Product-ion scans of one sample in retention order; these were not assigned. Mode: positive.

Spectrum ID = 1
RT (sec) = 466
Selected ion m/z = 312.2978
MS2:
238.217   100
283.271   93
240.229   63
212.198   41
210.185   32
281.259   22
312.297   18
225.229   17
211.191   12
239.223   7
294.288   7
269.256   7
267.243   7
84.081   5
111.081   4
253.261   4
224.201   4
255.239   4
182.190   4
209.190   3
180.175   3
184.203   3

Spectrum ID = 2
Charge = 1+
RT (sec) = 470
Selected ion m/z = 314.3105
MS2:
240.229   100
285.284   80
283.272   71
238.217   56
212.198   50
314.309   30
227.242   20
242.241   19
210.185   17
214.211   16
241.236   12
211.191   12
213.204   12
128.104   11
296.299   10
239.223   10
269.255   9
225.229   9
95.086   7
255.077   5
128.029   4

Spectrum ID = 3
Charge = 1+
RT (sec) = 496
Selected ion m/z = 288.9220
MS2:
90.977   100
220.935   29
266.134   11
266.089   5
261.137   3
242.907   2

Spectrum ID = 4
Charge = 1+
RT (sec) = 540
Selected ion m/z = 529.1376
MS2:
307.049   100
325.060   84
269.033   67
225.043   39
251.023   30
243.054   16
348.076   9
84.960   8
197.013   5
392.881   5
207.034   5
292.050   4
287.045   4
324.894   4
274.039   3

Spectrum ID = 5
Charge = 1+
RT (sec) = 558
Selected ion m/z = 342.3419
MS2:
268.260   100
313.315   67
301.101   53
311.303   49
266.248   46
240.229   41
342.340   18
255.274   17
242.241   17
270.273   16
319.107   15
241.235   11
239.223   11
84.960   11
267.254   11
238.217   8
269.267   8
297.288   7
324.329   6
268.289   6
111.080   6
212.235   5

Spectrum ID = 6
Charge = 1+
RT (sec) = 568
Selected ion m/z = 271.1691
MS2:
171.117   100
229.159   96
271.167   89
83.049   73
230.248   62
183.117   53
215.107   36
159.117   32
253.158   28
187.112   27
211.148   26
169.101   26
225.164   24
95.086   23
185.133   22
239.163   21
81.070   19
229.125   18
109.102   18
157.101   17
211.112   16
143.086   15

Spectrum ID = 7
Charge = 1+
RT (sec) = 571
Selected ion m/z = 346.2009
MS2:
329.175   100
346.205   93
311.165   63
283.170   49
265.159   47
267.174   31
305.173   19
269.154   17
83.086   15
95.086   14
107.086   14
133.101   13
177.091   12
293.153   12
87.977   12
171.117   11
311.199   11
91.054   10
237.165   10
145.100   10
81.070   10
93.070   10

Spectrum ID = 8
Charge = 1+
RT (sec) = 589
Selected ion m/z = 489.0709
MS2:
489.072   100
133.102   4
415.446   4
80.948   4
347.146   3
90.976   3
77.019   3
216.925   3
121.101   3
149.133   3
76.049   2

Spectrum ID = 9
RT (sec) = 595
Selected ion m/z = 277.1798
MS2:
277.178   100
147.117   71
89.060   32
199.148   13
259.169   11
151.097   11
85.101   11
171.117   9
159.117   8
109.101   8
245.154   7
107.085   7
135.117   7
133.086   7
119.085   6
123.081   6
141.054   6
133.101   6
173.133   5
95.085   5
121.102   5
235.170   5

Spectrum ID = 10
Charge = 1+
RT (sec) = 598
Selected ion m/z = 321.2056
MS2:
321.204   100
191.143   86
289.179   20
280.109   17
95.086   14
243.175   14
303.196   14
123.080   13
123.117   12
109.065   12
159.117   10
107.086   10
119.086   10
109.101   10
219.138   9
135.117   8
93.070   8
121.101   8
133.101   8
303.232   7
215.179   7
303.160   7

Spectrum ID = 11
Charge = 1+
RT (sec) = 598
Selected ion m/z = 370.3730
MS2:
296.292   100
341.347   60
294.280   56
268.261   52
339.334   51
270.273   19
298.304   17
370.374   17
269.266   16
267.252   13
283.305   13
266.248   12
295.285   11
325.320   9
329.209   9
297.299   8
352.362   7
281.293   6
240.266   5
329.173   5
111.080   5
327.331   4

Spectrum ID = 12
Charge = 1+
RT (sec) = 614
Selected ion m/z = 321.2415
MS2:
149.132   100
303.232   78
321.240   78
109.101   55
107.086   43
123.117   42
285.221   39
121.101   24
257.227   22
147.117   20
95.085   16
275.237   16
135.117   16
93.070   15
159.117   12
201.164   11
187.148   11
81.070   10
145.101   9
245.190   9
119.086   8
161.132   8

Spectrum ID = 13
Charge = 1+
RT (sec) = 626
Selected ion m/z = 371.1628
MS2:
371.162   100
88.109   13
90.122   11
268.264   10
86.096   6
95.086   6
81.070   5
116.141   5
102.125   5
177.126   5
355.987   4
119.085   4
184.889   4
80.092   3
85.065   3

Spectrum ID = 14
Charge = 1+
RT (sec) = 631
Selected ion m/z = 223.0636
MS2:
223.064   100
149.023   74
177.055   16
207.031   10
91.057   7
209.011   5
164.082   3
121.101   2
107.086   2
192.981   1

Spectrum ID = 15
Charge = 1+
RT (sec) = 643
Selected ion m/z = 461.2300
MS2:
461.227   100
95.085   9
321.239   8
180.127   8
184.889   7
421.996   6
109.076   5

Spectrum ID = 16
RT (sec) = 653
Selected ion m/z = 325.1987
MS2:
302.060   100
286.030   16
301.059   13
307.263   6
269.204   6
255.190   6
255.136   5
121.101   5
284.047   5
83.086   5
269.997   5
95.086   4
237.111   4
87.977   3
285.028   3
149.134   3
123.042   3
97.065   3
135.117   3
125.096   2
260.719   2
109.101   2

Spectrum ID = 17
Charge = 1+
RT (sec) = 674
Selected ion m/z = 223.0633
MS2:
149.023   100
177.055   18
164.082   7
177.114   6
122.071   4
223.064   4
123.080   3
136.088   3
114.103   2
112.087   2
163.097   2
121.101   2
109.076   2
138.103   2
124.087   2

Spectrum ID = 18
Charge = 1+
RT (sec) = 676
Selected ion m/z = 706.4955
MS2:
495.266   100
439.203   56
607.391   55
551.329   55
663.454   35
383.141   29
327.078   13
223.064   3
91.057   2
357.069   2
299.061   2

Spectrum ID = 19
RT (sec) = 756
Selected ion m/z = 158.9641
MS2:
90.977   100
136.051   17
118.040   12
77.014   11
132.056   5
109.040   5
100.076   4
91.029   2

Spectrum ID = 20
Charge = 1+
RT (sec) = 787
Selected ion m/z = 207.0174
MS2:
115.964   100
133.975   45
184.001   16
156.991   12
165.991   9
116.972   8
207.017   3

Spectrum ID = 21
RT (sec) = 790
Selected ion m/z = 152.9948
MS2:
89.002   100
111.968   79
98.007   51
112.018   47
129.979   40
117.959   32
100.014   25
135.970   19
88.952   18
88.004   14
101.011   13
140.975   12
98.017   8
79.997   7
152.995   7
97.010   7
115.964   6
106.963   5
118.967   5
111.020   4
133.974   4
109.020   4

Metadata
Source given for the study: environmental samples
Instrument: Q Exactive
This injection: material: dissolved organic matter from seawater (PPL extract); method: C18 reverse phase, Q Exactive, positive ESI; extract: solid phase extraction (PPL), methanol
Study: Lab ETNP 2017 and 2018
